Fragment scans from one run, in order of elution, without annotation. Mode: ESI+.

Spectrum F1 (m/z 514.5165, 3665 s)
497.5577,226 479.4393,407 478.4733,999 455.2821,219 451.0298,342 353.3155,231 266.2500,309 199.1754,793 195.1167,204 177.0092,143

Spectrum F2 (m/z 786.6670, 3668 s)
786.6670,946 768.6608,586 743.6598,127 728.5687,123 727.5278,135 726.6195,127 698.8115,113 624.6955,999 587.7768,104 184.0569,466

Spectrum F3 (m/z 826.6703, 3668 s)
826.6626,999 642.4553,8 475.9559,9 347.7738,7 260.1359,8 231.7412,8 184.0727,332 146.9814,16 124.9997,12 99.1101,8

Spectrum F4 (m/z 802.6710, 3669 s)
759.5217,168 622.6085,126 491.2526,66 298.3245,65 284.2948,150 260.2375,59 184.0727,999 164.0078,203 145.1771,59 120.9656,174

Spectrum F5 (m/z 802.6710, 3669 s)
785.7668,82 784.7639,71 759.5986,999 740.5873,48 679.7192,48 661.6700,214 640.7160,387 550.4696,71 490.3199,31 489.1886,65

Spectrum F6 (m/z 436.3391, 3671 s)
418.4470,999 322.9620,160

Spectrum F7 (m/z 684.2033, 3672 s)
429.0879,286 359.0276,999 355.0692,562 341.0169,691 299.0610,169 285.0089,270 239.0943,190 225.0424,334 221.0838,399 149.0445,360

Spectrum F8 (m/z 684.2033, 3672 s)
446.1639,54 430.0349,999 429.0637,676 359.9827,23 356.0480,148 355.0832,237 342.0574,145 340.9589,125 282.0406,21 221.0598,46

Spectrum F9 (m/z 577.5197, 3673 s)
559.6590,200 558.5876,561 503.5997,114 321.2796,241 313.2716,246 293.2816,123 292.2945,591 265.2274,999 247.2203,217 239.2159,493

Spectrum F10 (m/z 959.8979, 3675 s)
943.9684,374 941.8230,999 899.5775,331 843.8668,349 824.7585,500 692.3029,273 649.5685,280 607.5095,277 477.3164,310 371.2448,470

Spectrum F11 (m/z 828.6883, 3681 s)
185.0764,102 184.0727,999 124.9993,33

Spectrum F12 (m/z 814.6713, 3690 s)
673.5193,94 548.1169,58 437.9677,60 207.9975,128 185.0758,112 184.0726,999 166.8094,60 124.9343,56 120.9661,70 119.0813,59

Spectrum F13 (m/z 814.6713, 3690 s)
796.7325,861 771.5779,999 754.7244,137 716.5387,782 673.5897,986 629.6674,423 628.6688,110 579.7339,78 208.0941,113 184.0530,511

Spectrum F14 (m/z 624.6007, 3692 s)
607.5610,196 606.6798,304 579.6743,999 568.4733,85 565.6237,78 536.5054,77 380.2458,90 286.3329,114 269.2144,73 237.2496,62

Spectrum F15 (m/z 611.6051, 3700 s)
611.6099,360 593.6536,207 566.5555,999 555.3322,112 551.4170,63 539.6648,75 357.1124,162 356.1448,181 355.0395,220 282.1008,58

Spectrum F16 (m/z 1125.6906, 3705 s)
1107.7039,74 1068.3075,42 1067.6187,339 1063.8093,26 1012.5507,38 1011.6584,999 955.5221,791 899.5856,285 843.4093,39 385.3075,23

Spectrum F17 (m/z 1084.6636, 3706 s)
1067.5607,999 1041.9976,26 1025.6796,31 1024.9707,40 1011.6488,191 995.9623,30 785.3846,25 731.6100,24 453.2726,28 449.2032,34

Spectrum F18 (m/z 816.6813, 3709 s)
807.2886,56 798.8357,328 798.1527,67 773.5900,253 718.6633,288 675.6992,169 654.7291,80 631.6279,851 591.6767,81 184.0105,999

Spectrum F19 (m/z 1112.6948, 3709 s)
1011.5874,36 955.5154,217 899.4529,636 843.3907,999 787.3293,551 731.2657,208 675.2039,51

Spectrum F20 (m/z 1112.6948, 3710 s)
1067.6708,754 1012.3859,36 1011.5951,999 955.5610,424 899.5009,77

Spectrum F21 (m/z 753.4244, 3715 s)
736.4491,469 735.5226,455 710.5179,677 695.6133,203 694.5426,999 655.6244,602 393.3529,758 392.3596,718 364.2622,287 362.2978,192

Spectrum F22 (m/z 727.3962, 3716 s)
710.4054,823 709.0552,51 629.6693,40 353.3441,574 352.3901,533 351.3558,999 342.0029,235 340.0903,118 334.3490,167 333.3802,231

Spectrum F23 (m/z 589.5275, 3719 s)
573.4045,393 572.5377,214 571.5333,964 531.3906,134 518.4705,202 517.7347,248 492.4439,230 309.3832,298 267.2883,323 266.3214,999

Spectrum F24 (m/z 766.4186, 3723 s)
677.2722,51 668.4728,363 625.5141,218 339.2882,105 282.2795,89 264.2675,999 252.2664,139 184.0726,263 164.0077,85 93.0697,56

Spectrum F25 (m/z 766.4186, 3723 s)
749.6296,352 748.6406,233 723.5321,673 707.8182,115 706.2898,152 668.5070,609 625.6054,999 604.7056,345 586.5548,599 264.3304,195

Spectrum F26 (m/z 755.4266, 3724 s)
739.0997,217 737.6814,582 720.8203,199 712.5813,458 711.6791,668 709.5543,233 697.6467,999 695.6495,683 656.6487,204 573.9067,308

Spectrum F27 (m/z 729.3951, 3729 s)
712.4355,999 711.4957,730 669.6859,287 391.2550,249 390.2747,280 354.3422,211 353.4207,783 352.4237,338 351.2295,192 342.0959,204

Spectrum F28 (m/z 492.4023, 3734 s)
480.2199,91 474.5547,147 473.8798,181 450.9922,115 449.3972,218 438.4378,999 420.4300,319 240.1463,108

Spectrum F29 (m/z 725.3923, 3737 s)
708.2760,527 706.7576,34 627.6860,31 351.2958,999 339.9707,222 333.3330,240

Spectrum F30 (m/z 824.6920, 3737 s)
765.5778,814 641.6023,331 619.6027,465 439.9664,272 269.9372,244 263.2546,345 262.2500,770 184.0726,999 146.9817,625 93.0574,230

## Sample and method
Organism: Mus musculus
Instrument: LTQ Orbitrap Velos
Sample: extract: MPLEx chloroform/methanol, lipid phase; material: brain cortex; method: LC-MS/MS lipidomics, positive mode, C18 150 mm; treatment: West Nile virus E218A mutant; strain: C57BL/6J; time: 1 days
Data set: Mouse cortex lipidome response to West Nile Virus
